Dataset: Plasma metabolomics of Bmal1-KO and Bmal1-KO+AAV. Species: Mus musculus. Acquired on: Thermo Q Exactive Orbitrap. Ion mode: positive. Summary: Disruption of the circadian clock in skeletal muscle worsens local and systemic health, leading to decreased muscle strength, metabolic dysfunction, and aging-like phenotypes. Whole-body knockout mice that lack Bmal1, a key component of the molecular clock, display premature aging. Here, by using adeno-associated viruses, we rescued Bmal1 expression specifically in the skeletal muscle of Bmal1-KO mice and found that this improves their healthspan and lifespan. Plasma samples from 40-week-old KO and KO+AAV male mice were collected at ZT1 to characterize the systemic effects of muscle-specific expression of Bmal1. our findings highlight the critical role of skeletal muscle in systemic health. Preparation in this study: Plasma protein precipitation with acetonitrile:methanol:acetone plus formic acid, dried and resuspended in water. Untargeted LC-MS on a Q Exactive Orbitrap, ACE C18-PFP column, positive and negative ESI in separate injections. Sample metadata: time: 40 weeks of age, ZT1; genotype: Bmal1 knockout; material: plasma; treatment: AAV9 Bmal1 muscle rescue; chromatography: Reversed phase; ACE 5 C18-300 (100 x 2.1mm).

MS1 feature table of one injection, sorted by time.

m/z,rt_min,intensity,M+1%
191.054,2.71,1.9e5,-
86.076,2.71,1.7e5,-
257.146,2.72,3.3e5,8
101.060,2.72,3.6e5,-
87.044,2.74,4.3e5,-
166.072,2.80,4.7e5,5
288.154,2.81,3.1e5,13
110.060,2.81,1.9e5,-
190.016,2.82,1.8e5,-
187.071,2.87,6.5e5,8
209.053,2.87,2.4e5,-
276.143,2.90,2.4e5,15
83.022,2.91,2.0e5,-
144.102,2.93,2.7e5,8
130.016,2.95,1.1e5,-
143.118,2.98,2.5e5,8
264.049,3.04,1.6e5,-
343.992,3.04,1.4e5,-
345.000,3.04,1.0e5,-
133.049,3.05,3.5e5,6
511.127,3.05,1.0e5,23
329.028,3.05,1.1e5,13
171.534,3.06,5.0e5,-
221.095,3.06,2.1e5,9
283.032,3.06,1.8e5,-
229.087,3.06,1.8e5,-
139.050,3.08,1.3e5,-
88.024,3.12,8.9e5,-
322.106,3.12,1.3e5,15
309.057,3.16,1.0e5,18
288.154,3.18,6.7e5,13
128.951,3.20,4.3e5,-
162.967,3.20,1.4e5,-
172.977,3.20,1.0e5,-
148.977,3.20,6.3e5,-
276.143,3.20,4.4e5,15
191.102,3.20,1.2e5,-
202.118,3.21,1.6e5,-
140.034,3.22,7.6e5,-
127.039,3.22,2.5e5,-
185.042,3.22,2.1e5,-
132.044,3.23,9.9e4,-
129.066,3.24,2.7e5,-
145.049,3.24,1.7e5,-
203.052,3.25,1.1e5,-
151.039,3.26,1.1e5,-
240.108,3.31,2.9e5,-
162.058,3.35,1.8e5,-
129.052,3.40,1.1e5,-
185.092,3.44,1.0e5,-
153.052,3.47,1.4e5,-
181.035,3.48,1.2e5,-
148.039,3.52,1.4e5,-
156.042,3.53,7.1e5,7
161.969,3.53,2.6e5,-
257.146,3.53,2.4e5,-
127.050,3.53,1.8e5,-
167.070,3.53,1.4e5,-
153.955,3.53,1.0e5,-
163.965,3.54,1.1e5,-
344.133,3.55,3.4e5,17
200.972,3.56,1.8e5,-
106.992,3.56,1.7e5,-
116.966,3.56,1.0e5,-
79.018,3.56,8.8e5,-
77.039,3.56,1.0e5,-
143.959,3.56,2.8e5,-
186.956,3.57,4.3e5,-
129.091,3.57,1.7e5,-
144.956,3.57,1.6e5,-
163.940,3.57,1.2e5,-
134.987,3.57,1.1e5,-
163.111,3.57,2.9e5,-
169.122,3.57,1.6e5,-
145.954,3.57,1.1e5,-
184.985,3.57,3.3e5,-
372.101,3.58,1.2e5,-
205.066,3.58,9.4e5,10
385.135,3.58,3.3e5,22
364.157,3.58,1.5e5,-
120.056,3.58,1.3e5,-
79.018,3.58,9.7e5,-
110.009,3.58,4.7e5,-
70.013,3.58,2.0e5,-
140.961,3.58,1.1e5,-
201.123,3.58,1.1e5,-
196.057,3.59,2.4e5,-
129.064,3.59,2.2e5,-
77.039,3.59,1.9e5,-
151.111,3.59,1.7e5,-
137.060,3.59,1.4e5,-
185.982,3.59,1.2e5,-
363.153,3.59,7.0e5,-
210.082,3.59,5.6e5,-
121.065,3.59,4.8e5,-
187.097,3.59,2.3e5,-
223.063,3.59,1.4e5,-
190.106,3.59,1.1e5,-
91.054,3.59,4.6e5,-
125.069,3.59,1.2e5,-
107.049,3.60,8.7e5,9
167.059,3.60,2.4e5,-
226.044,3.60,1.8e5,-
266.033,3.60,1.7e5,-
222.035,3.60,1.4e5,-
139.039,3.60,1.1e5,-
226.056,3.60,1.0e5,-
129.054,3.60,1.6e5,-
111.081,3.60,9.9e4,-
157.083,3.61,1.6e5,-
139.982,3.62,3.0e5,-
171.148,3.62,2.4e5,-
141.071,3.62,1.1e5,-
109.065,3.62,1.1e5,-
160.108,3.63,2.2e5,-
186.112,3.63,1.6e5,-
129.055,3.63,2.1e5,-
169.047,3.65,1.4e5,-
275.109,3.67,1.3e5,-
257.146,3.67,2.3e5,10
128.019,3.73,8.0e5,-
83.022,3.73,2.3e5,-
160.096,3.73,1.1e5,-
255.097,3.74,2.0e5,13
159.065,3.76,1.0e5,-
148.096,3.78,1.0e5,-
131.070,3.80,1.2e5,-
113.023,3.85,1.4e5,-
282.119,3.89,5.3e5,12
267.097,3.90,2.6e5,15
204.134,4.01,2.3e5,8
111.044,4.05,1.3e5,-
129.055,4.07,9.0e5,7
169.047,4.07,3.7e5,7
221.091,4.07,1.3e5,14
144.065,4.11,3.2e5,-
104.107,4.20,1.9e5,-
357.139,4.21,3.1e5,17
204.134,4.23,3.5e5,9
203.052,4.24,1.4e5,-
203.052,4.28,2.5e5,-
203.052,4.34,8.7e5,-
104.107,4.38,1.3e5,-
141.052,4.40,3.2e5,6
262.037,4.41,1.2e5,16
126.066,4.43,1.7e5,-
203.052,4.47,8.9e5,-
156.042,4.50,8.7e5,-
203.052,4.54,6.3e5,-
203.052,4.58,5.3e5,-
203.052,4.60,5.1e5,-
146.081,4.61,8.3e5,6
168.063,4.61,4.4e5,7
76.040,4.62,1.3e5,-
203.052,4.63,1.3e5,-
173.078,4.64,4.9e5,7
151.096,4.64,1.2e5,-
196.154,4.64,1.0e5,-
240.035,4.68,1.5e5,7
203.052,4.69,1.8e5,-
213.123,4.70,1.3e5,12
113.035,4.80,5.6e5,6
144.065,4.80,3.7e5,7
117.055,4.80,3.1e5,6
99.044,4.80,2.0e5,-
153.955,4.80,1.3e5,-
251.063,4.81,4.7e5,10
166.047,4.81,1.5e5,-
257.146,4.83,1.5e5,-
102.970,4.86,1.9e5,-
103.039,4.86,1.6e5,-
343.183,4.90,1.4e5,-
107.951,4.90,1.2e5,-
85.028,4.90,2.7e5,-
145.049,4.90,1.4e5,-
226.104,4.91,5.8e5,11
429.220,4.91,2.1e5,22
186.980,4.94,1.2e5,-
135.945,4.95,2.4e5,-
204.198,4.95,1.1e5,-
84.960,5.01,2.9e5,-
143.996,5.01,2.7e5,-
125.002,5.01,1.7e5,-
97.008,5.01,1.6e5,-
154.086,5.04,2.7e5,-
155.031,5.05,1.4e5,9
115.039,5.07,2.9e5,-
105.003,5.07,1.9e5,-
193.068,5.11,9.9e4,-
219.133,5.19,3.9e5,11
175.047,5.29,3.5e5,-
141.052,5.29,1.5e5,-
73.065,5.32,1.6e5,-
156.042,5.49,5.4e5,-
203.052,5.55,4.2e5,-
176.971,5.63,5.0e5,-
191.021,5.63,2.7e5,-
154.050,5.63,1.4e5,-
141.052,5.69,1.2e5,-
203.052,5.73,2.1e5,-
